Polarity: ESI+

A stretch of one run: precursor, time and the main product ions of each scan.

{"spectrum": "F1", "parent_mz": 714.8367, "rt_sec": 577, "ions": [[87.0454,38],[99.0813,20],[108.0866,56],[117.0908,42],[137.1044,24],[175.1298,35],[195.1500,23],[233.1733,51],[244.1681,18],[289.1634,18],[331.2150,24],[419.2633,22],[429.2759,19],[433.2747,19],[447.2970,21],[489.3148,19],[505.3288,19],[563.3731,20],[621.4224,37],[679.4702,19],[710.8144,24],[711.1424,80],[711.4802,100],[711.8162,64],[712.1597,24],[712.5030,28],[713.0014,35],[714.8286,20]]}

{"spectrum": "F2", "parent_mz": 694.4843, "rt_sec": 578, "ions": [[81.0320,29],[87.0446,27],[99.0787,34],[101.0944,23],[108.0857,32],[117.0899,67],[175.1313,62],[186.1241,37],[228.8166,22],[244.1629,29],[247.8300,42],[267.1789,45],[281.8501,23],[373.2380,23],[431.2806,27],[437.2784,37],[438.2876,34],[460.3011,34],[467.3111,32],[489.3199,25],[496.3317,29],[518.3486,26],[547.3637,27],[691.4650,71],[691.7948,55],[692.1298,100],[692.4728,36],[692.8006,21]]}

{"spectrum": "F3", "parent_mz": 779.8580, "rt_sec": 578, "ions": [[81.0310,3],[99.0814,4],[101.0953,3],[103.0720,3],[137.1073,3],[175.1309,4],[223.1381,3],[233.1743,2],[477.3040,3],[521.3280,2],[545.3669,2],[563.3672,4],[667.4603,3],[701.8152,4],[725.5008,3],[725.8244,3],[726.1448,3],[730.8289,2],[731.1583,4],[731.4897,3],[731.8148,3],[737.4819,3],[774.8737,3],[775.8578,3],[776.5287,3],[777.5087,3],[778.2109,5],[779.8602,100]]}

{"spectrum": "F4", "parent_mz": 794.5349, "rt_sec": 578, "ions": [[99.0803,4],[101.0955,3],[137.1146,3],[157.1252,7],[175.1308,6],[233.1752,3],[281.1961,3],[291.2112,3],[392.1654,3],[483.2979,3],[555.3351,3],[667.4586,3],[668.1219,3],[731.1501,3],[735.5009,5],[735.8252,6],[759.5302,3],[780.5088,4],[790.5379,3],[791.0529,3],[791.0942,3],[791.2017,3],[791.5369,7],[792.5671,14],[792.8865,5],[794.5357,100]]}

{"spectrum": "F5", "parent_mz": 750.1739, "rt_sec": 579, "ions": [[81.0316,4],[99.0794,9],[101.0967,6],[108.0868,10],[117.0896,7],[147.1024,3],[159.1356,4],[175.1332,4],[176.1349,3],[215.1446,6],[287.1870,3],[447.2856,7],[563.3426,3],[567.3793,5],[667.4540,5],[667.7785,4],[701.4915,9],[701.7999,4],[731.1544,4],[745.8415,5],[746.1704,32],[746.5084,37],[746.8408,27],[747.1769,4],[747.8434,5],[748.1819,6],[748.5207,10],[750.1729,100]]}

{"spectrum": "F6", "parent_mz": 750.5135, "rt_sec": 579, "ions": [[99.0805,8],[117.0888,5],[157.1207,3],[175.1331,3],[196.1646,3],[215.1642,4],[233.1798,5],[287.1437,3],[339.8957,3],[344.2191,3],[387.2350,3],[389.2648,3],[438.2863,3],[449.2907,3],[505.3084,3],[561.3659,3],[563.3773,3],[641.9312,3],[701.8276,4],[705.5173,3],[723.8161,3],[730.8154,6],[746.5156,16],[746.8379,11],[747.5049,3],[748.1871,4],[748.8495,8],[750.5088,100]]}

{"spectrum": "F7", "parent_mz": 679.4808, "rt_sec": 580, "ions": [[81.0290,46],[87.0434,36],[101.0954,73],[108.0859,42],[115.0748,40],[117.0921,37],[137.1052,43],[157.1235,33],[175.1299,60],[186.1234,38],[244.1643,33],[247.1562,27],[248.1649,42],[286.8592,29],[305.1995,39],[313.1973,36],[344.9062,28],[409.2663,49],[437.2771,43],[447.2901,29],[467.3047,43],[496.3372,34],[554.3607,31],[611.4035,28],[676.7784,100],[677.1260,100],[677.4617,75],[677.7849,64]]}

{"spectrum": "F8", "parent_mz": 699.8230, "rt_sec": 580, "ions": [[99.0797,36],[108.0846,65],[115.0750,61],[117.0900,31],[166.1279,30],[175.1327,100],[195.1511,50],[215.1449,40],[233.1803,26],[291.2121,30],[364.2422,33],[375.2329,30],[380.2442,35],[387.2366,31],[466.2992,27],[505.3399,43],[525.3549,27],[621.4125,35],[679.4570,52],[696.1335,41],[696.4823,43],[696.8031,43],[697.1378,69],[697.4839,91],[697.8047,41],[697.9928,56],[699.8217,50]]}

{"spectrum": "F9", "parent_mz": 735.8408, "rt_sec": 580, "ions": [[87.0456,8],[99.0823,10],[117.0912,10],[157.1212,15],[186.1207,7],[206.1421,7],[208.1364,8],[233.1710,8],[325.8779,7],[387.2420,12],[415.2706,7],[439.2735,9],[549.3656,7],[561.3656,10],[584.3882,7],[667.4429,8],[682.1248,8],[686.4619,10],[716.1616,11],[716.4893,13],[731.1271,7],[731.4950,17],[731.8324,51],[732.1624,43],[732.5012,34],[732.8234,16],[733.1723,19],[735.8304,100]]}

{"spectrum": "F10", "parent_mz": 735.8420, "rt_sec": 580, "ions": [[99.0790,9],[115.0738,10],[157.1184,12],[206.1420,9],[233.1767,9],[267.1746,8],[331.2121,13],[351.2246,8],[352.2148,8],[389.2668,8],[447.3036,8],[468.2864,8],[561.3563,11],[620.4059,8],[650.4296,8],[682.4648,11],[716.1558,20],[717.1727,10],[731.1749,8],[731.5009,8],[731.8318,45],[732.1646,42],[732.4999,34],[732.8334,18],[733.5162,17],[733.8340,17],[734.0128,9],[735.8364,100]]}

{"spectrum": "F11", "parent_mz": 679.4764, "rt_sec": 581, "ions": [[81.0315,32],[87.0450,31],[99.0797,33],[101.0960,35],[108.0845,33],[115.0728,29],[117.0915,63],[157.1039,39],[157.1239,32],[175.1345,66],[215.1417,26],[227.8073,29],[233.1752,66],[247.1560,32],[247.8278,40],[248.1659,29],[305.8705,27],[389.2516,27],[408.2572,36],[429.2815,28],[437.2809,28],[438.7928,31],[467.3124,41],[621.4128,27],[676.7885,86],[677.1196,92],[677.4543,100],[677.7915,58]]}

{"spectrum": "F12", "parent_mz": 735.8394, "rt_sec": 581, "ions": [[108.0843,7],[115.0731,6],[117.0914,10],[166.1323,5],[175.1319,20],[195.1481,5],[224.1831,6],[233.1776,6],[235.1549,5],[247.1546,5],[257.1887,5],[291.2181,7],[295.2025,5],[467.3023,5],[505.3406,5],[621.4182,6],[662.4368,5],[702.0936,5],[716.1518,7],[716.4861,6],[731.4973,11],[731.8336,29],[732.1642,27],[732.5044,10],[733.1746,7],[734.1706,9],[735.8332,100]]}

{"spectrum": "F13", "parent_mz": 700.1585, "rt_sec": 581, "ions": [[101.0992,42],[108.0842,52],[115.0737,38],[117.0900,100],[137.1050,26],[166.1320,23],[186.1245,33],[195.8033,26],[215.1492,42],[233.1735,28],[247.8290,29],[264.1807,20],[273.1834,29],[281.8583,23],[302.2028,20],[305.8714,31],[402.2569,19],[447.3099,24],[505.3355,31],[563.3775,38],[696.7134,32],[696.8068,31],[697.1407,73],[697.4974,52],[698.0007,30],[698.1450,25],[698.4948,28],[700.1579,46]]}

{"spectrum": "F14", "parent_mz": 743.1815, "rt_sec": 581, "ions": [[87.0414,20],[99.0794,28],[101.0950,24],[115.0753,25],[117.0870,28],[175.1314,55],[244.1702,20],[313.1993,21],[387.2338,24],[409.2724,21],[424.7801,25],[460.2974,21],[547.3647,19],[667.4593,19],[686.4620,45],[686.8024,91],[687.1385,100],[687.4603,38],[687.8142,23],[701.4765,21],[702.1415,22],[740.1628,50],[740.5016,84],[740.8302,40],[741.0090,25],[741.5186,30],[741.5587,22],[741.6085,21]]}

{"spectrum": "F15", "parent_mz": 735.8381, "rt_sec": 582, "ions": [[99.0767,4],[101.0929,4],[108.0858,4],[115.0724,5],[117.0907,6],[175.1320,8],[247.1545,4],[267.1676,4],[291.2163,3],[419.2635,3],[447.2859,3],[468.2990,3],[563.3749,5],[621.4208,4],[627.9207,4],[679.4591,4],[685.4716,3],[686.7921,3],[716.1479,14],[716.8253,7],[731.4912,4],[731.8268,9],[732.1712,13],[732.5043,4],[732.8149,4],[733.4967,6],[734.1877,4],[735.8342,100]]}

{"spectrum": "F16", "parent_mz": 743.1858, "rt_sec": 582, "ions": [[115.0747,44],[117.0927,37],[175.1322,22],[247.8234,16],[267.1722,28],[317.1969,16],[380.2497,17],[447.2961,26],[453.2957,17],[460.2951,17],[477.3034,18],[482.3157,19],[482.8188,21],[506.3377,17],[511.3322,18],[679.4589,17],[686.1326,35],[686.4662,19],[686.7941,90],[687.1380,100],[687.4728,60],[687.7995,29],[688.1386,20],[740.1510,38],[740.4987,45],[740.8307,32],[741.1567,43],[741.4984,26]]}

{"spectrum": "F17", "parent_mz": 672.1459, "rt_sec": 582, "ions": [[87.0426,16],[99.0816,12],[108.0871,21],[115.0762,7],[117.0898,40],[137.1068,9],[157.1200,17],[166.1281,11],[175.1357,24],[195.1495,6],[197.1152,6],[206.1392,7],[215.1465,10],[233.1750,23],[235.1588,8],[291.2150,9],[302.2105,8],[317.8850,7],[367.2866,8],[447.2937,7],[619.3964,7],[667.7894,8],[668.1212,31],[668.4549,100],[668.7875,37],[669.1283,14],[669.4160,7],[669.4674,8]]}

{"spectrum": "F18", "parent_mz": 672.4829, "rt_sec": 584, "ions": [[81.0304,30],[99.0797,36],[101.0947,47],[108.0849,68],[115.0732,50],[117.0902,100],[137.1059,88],[157.1213,38],[166.1285,69],[175.1329,61],[186.1256,39],[195.1482,35],[195.8031,27],[215.1519,44],[231.1592,19],[233.1750,75],[244.1693,34],[302.2124,21],[389.2544,31],[427.2941,23],[447.2978,38],[505.3345,33],[619.4020,24],[621.4340,24],[668.7891,57],[669.1288,29],[670.6934,27],[670.9369,44]]}

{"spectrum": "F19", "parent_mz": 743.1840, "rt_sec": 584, "ions": [[117.0917,18],[157.1230,27],[175.1354,27],[315.8762,15],[351.2308,16],[380.2404,16],[417.7671,15],[419.2637,17],[424.2675,18],[446.2823,19],[447.3026,22],[505.3332,16],[511.8298,14],[593.3847,14],[686.4750,19],[686.8027,100],[687.1354,94],[687.4616,27],[687.8060,36],[688.1315,17],[716.8204,16],[737.4977,16],[739.5027,14],[740.1498,50],[740.4960,58],[740.8331,29],[740.9876,13],[741.5287,17]]}

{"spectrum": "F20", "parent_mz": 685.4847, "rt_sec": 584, "ions": [[87.0419,27],[108.0850,84],[115.0746,32],[117.0920,100],[157.1212,45],[186.1217,33],[195.1466,32],[215.1493,32],[233.1716,49],[325.2201,34],[331.2276,26],[371.2375,27],[380.2418,29],[447.2852,40],[505.3449,52],[563.3848,26],[619.3987,26],[621.4181,30],[667.7908,43],[679.4621,30],[680.4708,31],[682.1342,70],[682.4684,80],[682.8013,95],[683.1205,34],[683.4692,42],[685.4772,58]]}

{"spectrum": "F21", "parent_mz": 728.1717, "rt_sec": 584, "ions": [[117.0894,52],[157.1232,29],[255.1577,27],[267.1750,19],[301.1937,19],[343.2087,19],[360.7610,19],[361.2208,20],[380.2431,18],[380.7424,39],[395.2519,30],[402.7625,20],[424.2755,17],[438.2847,34],[453.2946,20],[495.3214,22],[511.3390,22],[518.8447,30],[525.3661,19],[547.8566,18],[679.4525,22],[680.4722,18],[701.8102,52],[725.4867,87],[725.8251,73],[726.1537,100],[726.2313,18],[726.4857,52]]}

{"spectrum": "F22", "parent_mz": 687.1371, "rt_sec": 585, "ions": [[81.0301,1],[87.0444,1],[99.0799,2],[108.0854,3],[115.0753,1],[117.0904,3],[137.1073,2],[157.1217,1],[166.1270,2],[175.1335,2],[186.1245,2],[195.1496,1],[215.1460,2],[233.1717,1],[244.1658,1],[273.1837,2],[305.8725,1],[331.2151,1],[380.2429,1],[389.2524,1],[438.2898,2],[447.2959,1],[505.3340,1],[563.3737,1],[679.4659,1],[684.8179,1],[685.4615,3],[687.1356,100]]}

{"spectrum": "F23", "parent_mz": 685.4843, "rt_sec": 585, "ions": [[87.0438,37],[99.0803,44],[108.0849,59],[115.0753,36],[117.0911,100],[118.0930,32],[157.1230,29],[175.1342,56],[186.1242,31],[206.1382,44],[215.1493,40],[233.1764,32],[302.2118,31],[389.2521,59],[409.2665,30],[429.2862,27],[447.2937,40],[467.3045,29],[467.8108,35],[503.3167,30],[505.3346,57],[564.3749,30],[621.4171,62],[679.4623,62],[682.1315,55],[682.4611,90],[682.7942,69],[683.1682,31]]}

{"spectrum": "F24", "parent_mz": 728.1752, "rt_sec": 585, "ions": [[81.0300,21],[99.0788,25],[117.0876,33],[157.1178,37],[159.1416,22],[175.1292,44],[233.1739,26],[267.8447,24],[322.7038,22],[359.2427,22],[389.2515,21],[409.2687,21],[460.3169,24],[563.3738,29],[564.3694,20],[612.4097,30],[621.4167,37],[665.4406,22],[679.4543,24],[686.8025,20],[701.4849,24],[701.8094,23],[702.4849,32],[725.4866,84],[725.8174,69],[726.0012,23],[726.1615,100],[726.4915,21]]}

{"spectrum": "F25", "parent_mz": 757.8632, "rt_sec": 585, "ions": [[99.0776,24],[101.0933,10],[117.0903,19],[157.1190,19],[175.1301,16],[267.1712,13],[273.1803,12],[350.2293,11],[439.2779,11],[446.2877,10],[468.3021,17],[496.3214,12],[526.3426,10],[701.4818,48],[701.8116,100],[702.1512,47],[702.4773,17],[735.5049,17],[736.1639,10],[737.4964,14],[753.5028,11],[754.1794,15],[754.4990,18],[754.8334,19],[755.1660,24],[755.5020,13],[755.8376,11],[756.1788,14]]}

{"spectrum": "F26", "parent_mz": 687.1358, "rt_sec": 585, "ions": [[99.0784,1],[108.0860,2],[117.0910,3],[137.1068,2],[157.1221,2],[175.1321,2],[186.1234,2],[195.1497,1],[206.1384,1],[215.1477,2],[233.1736,2],[247.8284,1],[248.1648,1],[267.1766,1],[273.1914,1],[286.8571,1],[306.2079,1],[409.2661,1],[438.2914,1],[447.2939,2],[496.3310,1],[505.3357,1],[563.3779,1],[621.4175,2],[679.4622,2],[685.1419,1],[685.4562,2],[687.1351,100]]}

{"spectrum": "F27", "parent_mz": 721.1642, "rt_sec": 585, "ions": [[117.0897,10],[175.1352,5],[195.1527,5],[273.1978,4],[389.2419,5],[431.2813,6],[447.2886,7],[448.2982,6],[503.3116,4],[505.3285,4],[541.3855,5],[621.4189,6],[665.4412,5],[667.4576,12],[687.1335,7],[701.4800,20],[701.8152,18],[702.1374,11],[716.0932,4],[717.1555,16],[717.4860,12],[717.8289,8],[717.9792,5],[718.4582,18],[719.1578,5],[719.4756,8],[719.5060,10],[721.1578,100]]}

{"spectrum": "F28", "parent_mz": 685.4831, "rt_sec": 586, "ions": [[81.0290,56],[99.0798,50],[108.0862,98],[117.0892,100],[157.1218,41],[186.1239,44],[195.1465,34],[215.1502,45],[233.1740,74],[273.1684,33],[286.8613,32],[313.2073,34],[325.2184,33],[371.2426,34],[409.2654,40],[445.2809,38],[447.2949,51],[467.3106,57],[549.3682,31],[563.3726,68],[680.4676,43],[681.8063,38],[682.1305,85],[682.4568,80],[682.8032,46],[683.1440,39],[685.4839,56]]}

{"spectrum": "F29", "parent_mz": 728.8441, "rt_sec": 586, "ions": [[99.0807,43],[117.0888,70],[175.1320,26],[247.8292,24],[301.1992,24],[379.2341,27],[389.2621,45],[409.2696,30],[433.2700,33],[447.2921,38],[453.2959,32],[466.2936,26],[467.3185,23],[482.3173,33],[496.3240,25],[589.3900,31],[598.4080,28],[641.4365,26],[648.4374,27],[677.1392,29],[677.4427,25],[679.4577,28],[686.7928,28],[687.4770,31],[724.5001,28],[725.4849,100],[725.8216,85],[726.1438,64]]}

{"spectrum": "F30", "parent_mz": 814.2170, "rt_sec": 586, "ions": [[115.0806,10],[157.1222,9],[175.1384,13],[306.2072,12],[351.7280,10],[619.4042,12],[627.4151,9],[701.4851,10],[720.2238,10],[733.5116,9],[736.1642,9],[764.8488,16],[765.1721,24],[765.8504,11],[781.5478,9],[794.5388,14],[795.5271,11],[799.8775,11],[810.2285,24],[810.5608,11],[810.8726,10],[811.3209,16],[811.5382,10],[811.5787,12],[811.8079,18],[812.5670,31],[812.6613,13],[814.2141,100]]}
